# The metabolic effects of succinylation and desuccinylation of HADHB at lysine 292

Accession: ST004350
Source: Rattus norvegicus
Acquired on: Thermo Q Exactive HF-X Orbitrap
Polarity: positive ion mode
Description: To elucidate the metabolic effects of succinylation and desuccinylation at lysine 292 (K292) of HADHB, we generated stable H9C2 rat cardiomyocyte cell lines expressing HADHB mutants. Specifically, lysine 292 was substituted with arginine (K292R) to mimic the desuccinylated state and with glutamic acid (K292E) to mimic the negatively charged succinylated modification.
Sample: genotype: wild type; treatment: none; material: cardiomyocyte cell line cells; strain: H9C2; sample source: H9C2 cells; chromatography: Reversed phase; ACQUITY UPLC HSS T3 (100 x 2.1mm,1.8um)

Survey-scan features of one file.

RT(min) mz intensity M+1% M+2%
4.56 152.0162 1.9e8 7 4
4.56 193.0435 1.6e7 10 -
4.56 144.1381 1.3e7 8 -
4.70 304.1573 4.7e7 14 4
4.71 335.1065 5.5e7 20 4
4.71 160.0430 5.1e7 6 4
4.71 176.0704 3.1e7 11 -
4.78 197.0807 6.1e7 10 -
4.81 472.1569 2.6e7 24 11
4.81 230.1752 1.2e7 12 -
4.85 367.1309 2.5e7 20 5
4.93 188.1640 2.0e7 11 -
4.93 216.1956 1.6e7 11 -
4.94 102.0344 3.1e7 - -
4.95 246.2429 1.9e7 15 -
4.96 83.0610 1.6e8 - -
5.09 83.0610 1.5e8 - -
5.14 221.1541 1.4e7 16 -
5.15 144.1381 2.0e7 9 -
5.19 226.1793 1.4e8 14 1
5.19 244.1902 1.4e8 14 1
5.19 266.1715 2.3e7 14 -
5.19 198.1857 2.1e7 14 -
5.19 180.1746 1.1e7 13 -
5.25 179.0635 4.4e7 8 4
5.25 195.1379 2.3e7 12 -
5.29 163.0393 1.6e7 9 -
5.34 528.2376 1.1e7 29 -
5.39 246.1517 5.8e7 14 4
5.40 213.1430 2.0e7 33 -
5.40 558.2278 1.6e7 31 10
5.43 251.1283 1.2e7 14 -
5.48 377.2974 2.4e7 36 8
5.57 310.2156 1.7e7 31 -
5.58 112.0183 2.7e7 - -
5.59 87.0446 2.3e7 - -
5.61 274.2745 9.4e8 18 2
5.61 228.1494 9.5e7 15 -
5.61 205.1433 2.1e7 11 -
5.64 318.2989 6.4e8 20 2
5.66 230.2482 4.2e7 18 -
5.68 111.0204 6.5e7 - -
5.69 362.3264 1.8e8 22 3
5.69 109.1015 1.2e7 - -
5.70 406.3515 4.3e7 26 4
5.70 290.2675 1.8e7 16 -
5.72 343.2946 1.2e7 20 -
5.73 192.1382 3.3e7 14 -
5.73 166.1229 2.0e7 9 -
5.78 228.1955 2.2e8 14 1
5.78 250.1782 1.7e7 14 -
5.78 181.1222 1.2e7 12 -
5.78 229.1795 1.2e7 12 -
5.83 260.1680 1.7e7 15 4
5.84 131.5338 1.8e7 - -
5.85 216.1955 4.5e7 13 -
5.87 158.1537 5.8e7 10 -
5.88 278.1749 1.3e7 18 -
5.89 223.0639 4.2e8 - -
5.89 224.0629 7.3e7 - -
5.89 264.0904 4.4e7 - -
5.89 225.0605 4.0e7 - -
5.89 269.2109 1.3e7 18 -
5.89 250.0382 1.1e7 - -
5.90 248.0592 2.2e7 - -
5.90 225.0424 1.8e7 - -
5.92 704.5768 1.3e7 - -
5.93 285.0880 1.4e7 17 29
5.94 255.1593 3.0e7 17 -
5.95 292.2337 6.8e8 22 3
5.95 288.2894 6.1e7 18 2
5.95 291.2281 5.2e7 - -
5.95 333.2602 2.6e7 26 -
5.97 172.1696 1.9e7 9 -
5.98 359.2877 6.6e8 34 6
5.98 377.2975 6.6e8 38 7
5.98 825.6343 4.7e8 69 28
5.98 430.3460 2.4e8 39 7
5.98 358.2810 2.0e8 - -
5.98 842.6633 1.1e8 75 30
5.98 395.3086 5.8e7 33 9
5.98 807.6241 4.2e7 73 27
5.98 376.2924 1.8e7 - -
5.98 341.2787 1.8e7 38 -
5.98 342.1907 1.5e7 - -
5.98 91.7350 1.4e7 - -
5.98 145.0648 1.3e7 - -
5.98 824.6283 1.2e7 - -
6.04 233.1176 1.3e7 20 -
6.09 83.0610 1.9e8 5 -
6.12 172.1696 3.5e7 11 -
6.19 297.1333 3.7e7 17 3
6.19 402.2414 3.1e7 29 6
6.22 415.2122 2.1e7 25 -
6.22 235.1695 2.0e7 16 -
6.22 253.1804 1.7e7 14 -
6.23 302.3062 4.9e7 18 2
6.24 403.3605 3.8e7 25 4
6.28 327.0079 3.2e7 10 88
6.28 98.9845 1.7e7 - -
6.28 140.0109 1.4e7 - -
6.29 436.2274 5.1e7 31 6
6.34 431.2050 1.8e7 24 -
6.34 133.0648 1.7e7 10 -
6.36 310.1641 1.1e8 17 2
6.36 178.1225 1.5e7 - -
6.37 468.3089 9.6e7 24 5
6.37 282.2792 3.2e7 19 -
6.37 300.2890 2.9e7 27 -
6.37 203.1067 2.3e7 12 -
6.38 293.1373 3.1e8 17 2
6.38 145.0649 2.2e8 10 -
6.38 163.0751 4.7e7 - -
6.38 233.1178 4.4e7 15 -
6.38 205.0864 3.6e7 14 -
6.38 205.1227 2.5e7 16 -
6.38 315.1193 2.1e7 20 -
6.39 415.2124 5.2e8 27 5
6.39 432.2365 1.4e8 31 6
6.39 135.0802 4.5e7 12 -
6.39 281.1372 3.0e7 16 -
6.39 531.2740 2.0e7 32 -
6.39 460.2704 2.0e7 24 -
6.39 846.4448 1.8e7 49 13
6.41 119.0856 7.6e7 11 -
6.41 375.3304 3.2e7 22 -
6.41 372.3135 2.0e7 25 -
6.41 91.0545 1.9e7 - -
6.41 453.1656 1.3e7 22 -
6.41 107.0858 1.1e7 11 -
6.42 437.1930 2.2e7 26 -
6.43 500.2761 4.2e7 30 -
6.43 316.3205 3.0e7 17 -
6.44 191.1798 3.0e7 16 -
6.44 250.2165 2.4e7 17 -
6.44 542.3217 1.7e7 38 -
6.45 180.1384 2.6e8 12 -
6.45 209.1906 6.5e7 13 -
6.45 135.1170 1.3e7 - -
6.47 297.2419 1.3e7 18 -
6.48 253.1614 1.6e7 - -
6.49 368.2999 3.8e7 24 -
6.49 412.3256 3.5e7 24 -
6.49 746.5551 2.2e7 - -
6.49 524.3689 2.0e7 - -
6.49 456.3522 1.7e7 17 -
6.49 351.2729 1.6e7 21 -
6.49 373.2548 1.4e7 19 -
6.50 452.2776 2.4e7 27 -
6.50 233.0964 1.1e7 - -
6.52 191.1063 1.5e7 - -
6.53 233.1176 1.9e9 15 2
6.53 244.2268 2.0e8 15 1
6.53 215.1060 1.2e7 18 -
6.54 494.3236 2.6e8 27 5
6.54 398.3253 1.6e7 25 -
6.57 750.5464 2.4e7 - -
6.57 724.5243 1.9e7 - -
6.57 752.5606 1.7e7 49 -
6.59 361.3028 1.9e8 - -
6.59 362.3076 8.2e7 22 3
6.59 360.2987 4.1e7 - -
6.59 482.3234 3.7e7 27 5
6.59 379.3143 1.5e7 41 -
6.59 793.6465 1.1e7 - -
6.60 184.0729 1.5e7 - -
6.60 751.5424 1.2e7 - -
6.62 526.2933 8.7e7 30 -
6.62 786.5946 7.0e7 54 -
6.62 288.1995 3.2e7 16 7
6.62 746.5672 2.4e7 52 -
6.63 502.2939 1.6e8 26 7
6.63 732.5548 1.4e8 42 -
6.63 706.5362 4.8e7 42 13
6.63 810.6000 4.6e7 48 24
6.63 788.6119 4.4e7 45 -
6.63 762.5996 3.4e7 26 -
6.63 568.3372 3.1e7 34 -
6.63 718.5853 1.8e7 52 -
6.63 731.6094 1.6e7 - -
6.63 756.5520 1.3e7 42 -
6.63 809.5844 1.3e7 - -
6.63 772.5813 1.1e7 44 -
6.64 420.3409 2.8e8 43 9
6.64 760.5797 1.7e8 47 -
6.64 438.3527 1.2e8 44 11
6.64 703.5731 1.1e8 47 -
6.64 758.5659 9.2e7 47 -
6.64 419.3343 7.3e7 - -
6.64 544.3401 6.3e7 29 -
6.64 875.6921 5.7e7 - -
6.64 876.6945 5.3e7 48 17
6.64 784.5853 4.0e7 50 -
6.64 705.5909 3.7e7 28 6
6.64 782.5714 3.1e7 48 -
6.64 735.5683 2.3e7 25 -
6.64 478.2936 2.1e7 34 -
6.64 345.3075 1.5e7 - -
6.64 774.6035 1.2e7 - -
6.65 520.3376 1.2e8 29 6
6.65 330.3372 7.4e7 23 3
6.67 808.5844 2.6e7 - -
6.67 730.5320 1.5e7 - -
6.67 223.0638 1.4e7 - -
6.69 217.1589 2.2e8 18 1
6.69 137.0961 1.6e7 - -
6.70 200.2002 4.1e7 11 -
6.70 298.3092 2.2e7 20 -
6.72 528.3090 6.4e7 28 7
6.72 508.3390 3.4e7 29 7
6.73 233.1539 2.6e7 18 -
6.73 746.5553 1.8e7 - -
6.73 498.3634 1.5e7 - -
6.73 570.3578 1.5e7 28 -
6.73 199.1688 1.3e7 - -
6.74 454.3391 2.8e7 26 -
6.74 602.4472 1.8e7 29 -
6.74 410.3105 1.6e7 17 -
6.75 514.3940 4.2e7 32 -
6.75 558.4178 2.7e7 37 -
6.75 382.3156 1.3e7 26 -
6.76 526.5276 2.0e8 - -
6.76 527.5342 1.3e8 22 3
6.76 525.5237 1.2e8 - -
6.76 400.3427 5.9e7 26 28
6.76 276.1591 5.4e7 20 -
6.76 470.3663 4.8e7 29 -
6.76 426.3433 4.0e7 22 -
6.76 291.1961 3.3e7 22 -
6.76 100.8377 3.3e7 - -
6.78 403.3607 3.8e9 25 4
6.78 524.5162 4.6e7 - -
6.78 100.8418 2.8e7 - -
6.78 805.7167 1.9e7 58 -
6.78 341.2682 1.4e7 20 -
6.79 523.5055 1.1e7 - -
6.80 454.2925 4.8e7 24 5
6.80 321.1700 2.4e7 21 -
6.80 145.0649 1.7e7 - -
6.80 546.3563 1.2e7 41 -
6.81 496.3413 4.3e8 27 5
6.83 83.0609 4.8e7 - -
6.85 296.1856 1.8e7 18 -
6.86 271.2261 1.4e7 15 -
6.88 734.5612 4.1e7 - -
6.88 346.2213 1.4e7 23 -
6.88 309.2048 1.2e7 - -
6.89 235.1697 1.8e7 14 -
6.90 480.3062 5.9e7 28 -
6.90 426.3603 2.3e7 30 -
6.91 522.3568 2.5e8 31 5
6.91 714.5692 2.5e7 49 -
6.91 294.2064 1.3e7 - -
6.91 221.1170 1.1e7 - -
6.93 438.2988 6.9e7 25 -
6.93 454.3391 1.3e7 24 -
6.94 704.5152 2.6e7 39 -
6.94 391.2853 1.4e7 30 16
6.94 748.5239 1.2e7 - -
6.95 616.4644 1.5e8 34 7
6.95 660.4909 5.3e7 40 -
6.95 593.3670 1.6e7 - -
6.95 621.4147 1.2e7 - -
6.97 528.4124 7.8e8 31 6
6.97 572.4392 3.5e8 33 7
6.97 511.3832 4.6e7 - -
6.97 577.3890 2.9e7 35 -
6.97 549.3377 2.5e7 31 -
6.97 291.2524 1.8e7 - -
6.97 555.4117 1.7e7 - -
6.97 308.2788 1.4e7 - -
6.97 512.3794 1.2e7 - -
6.97 272.2571 1.2e7 - -
6.98 484.3829 1.6e9 27 5
6.98 467.3583 1.4e8 26 5
6.98 533.3638 7.5e7 32 6
6.98 121.0928 1.3e7 - -
6.98 121.0980 1.1e7 - -
6.99 440.3593 2.4e9 24 5
6.99 423.3314 3.9e8 26 4
6.99 379.3039 3.0e8 24 3
6.99 445.3118 2.6e8 25 4
6.99 489.3415 1.5e8 28 7
6.99 505.3112 4.3e7 27 12
6.99 335.2778 4.1e7 24 -
6.99 110.0912 1.8e7 - -
6.99 283.1750 1.5e7 - -
7.00 396.3317 8.6e8 22 4
7.00 110.0865 1.9e7 - -
7.01 352.3046 3.4e7 20 -
7.03 124.0869 5.3e7 - -
7.03 461.2859 4.8e7 29 13
7.04 401.2861 1.1e8 22 -
7.04 468.3916 2.4e7 29 -
7.04 417.2590 1.7e7 24 -
7.05 279.1590 1.3e7 - -
7.06 808.5850 1.2e7 48 -
7.08 338.3402 1.2e7 34 -
7.09 104.1075 7.9e7 6 -
7.09 670.5450 5.3e7 38 10
7.09 746.5672 1.2e7 - -
7.13 806.5771 1.8e7 43 -
7.14 762.5443 2.8e7 45 12
7.15 718.5298 6.0e7 42 14
7.16 630.4765 1.9e8 34 8
7.16 674.5049 1.2e8 40 10
7.16 679.4582 1.4e7 33 -
7.18 586.4533 2.0e8 32 8
7.18 591.4079 2.8e7 32 6
7.18 635.4325 2.1e7 33 6
7.18 124.0869 1.3e7 - -
7.18 607.3812 1.3e7 34 -
7.18 651.4110 1.1e7 34 -
7.19 542.4233 1.2e8 34 6
7.19 498.4014 3.8e7 31 -
7.19 547.3794 2.6e7 29 6
7.20 454.3753 1.2e7 - -
7.33 776.5675 2.3e7 47 14
7.33 820.6014 1.3e7 59 19
7.35 732.5455 5.4e7 40 17
7.37 644.4967 9.2e7 36 8
7.37 688.5224 7.0e7 38 10
7.37 649.4518 1.9e7 35 10
7.37 693.4752 1.3e7 37 9
7.38 605.4252 2.0e7 40 9
7.39 600.4667 8.1e7 33 -
7.40 556.4408 9.4e7 31 7
7.42 512.4150 1.1e8 29 6
7.42 468.3904 7.8e7 26 4
7.42 517.3692 3.5e7 29 6
7.42 561.3982 2.7e7 31 6
7.42 577.3742 1.2e7 37 14
7.43 473.3428 3.5e7 26 5
7.43 424.3619 1.5e7 27 4
7.43 533.3435 1.3e7 27 11
7.54 790.5883 2.0e7 45 14
7.55 746.5669 3.0e7 44 -
7.57 702.5320 3.9e7 36 9
7.57 658.5093 3.3e7 36 9
7.57 707.4944 1.2e7 40 8
7.58 614.4810 1.4e7 34 6
7.58 663.4622 1.2e7 38 -
7.79 804.6007 1.7e7 48 -
7.81 760.5792 2.8e7 42 13
7.82 716.5509 2.1e7 37 12
8.07 818.6233 1.5e7 48 13
8.09 774.5957 1.3e7 40 12
8.73 782.5713 1.3e8 47 -
8.73 118.0866 8.5e7 - -
8.73 754.5329 6.9e7 44 -
8.73 808.5841 6.3e7 47 -
8.73 780.5527 5.9e7 47 -
8.73 810.5999 5.6e7 42 14
8.73 756.5523 4.1e7 42 -
8.73 784.5860 3.9e7 37 -
8.73 120.1019 3.6e7 - -
8.73 806.5642 3.2e7 46 -
8.73 140.0679 2.8e7 - -
8.73 804.5503 2.5e7 - -
8.73 834.5916 1.2e7 44 -
8.73 794.5657 1.2e7 - -
8.73 774.5375 1.1e7 - -
8.74 104.9929 1.6e8 - -
8.74 760.5868 8.0e7 48 19
8.74 105.0426 4.9e7 - -
8.74 732.5540 4.9e7 49 -
8.74 758.5679 4.2e7 40 -
8.74 146.0186 4.1e7 - -
8.74 413.2658 2.8e7 26 -
8.74 734.5707 2.8e7 38 9
8.74 278.9538 2.5e7 - -
8.74 222.0056 1.7e7 - -
8.74 706.5329 1.3e7 44 -
8.74 237.9781 1.2e7 - -
8.76 181.0280 1.6e8 6 -
8.76 94.0457 1.6e8 - -
8.76 122.5472 1.2e8 - -
8.76 703.5729 6.3e7 40 -
8.76 199.9990 5.6e7 - -
8.76 786.6044 3.6e7 50 64
8.76 222.0553 2.6e7 6 -
8.76 91.0064 2.5e7 - -
8.76 165.0513 2.5e7 - -
8.76 391.2854 2.3e7 28 -
8.76 140.0017 2.3e7 - -
8.76 94.5464 2.1e7 - -
8.76 95.0445 1.9e7 - -
8.76 482.3235 1.7e7 - -
8.76 82.5377 1.7e7 - -
8.76 746.5595 1.4e7 41 -
8.76 123.0410 1.4e7 - -
8.76 524.3721 1.4e7 - -
8.76 133.5303 1.3e7 - -
8.77 111.0206 7.5e8 - -
8.77 102.0345 4.7e8 - -
8.77 112.0183 2.9e8 1 5
8.77 111.5188 2.2e8 13 -
8.77 131.5338 2.1e8 - -
8.77 199.0013 2.0e8 - -
8.77 111.0391 9.6e7 - -
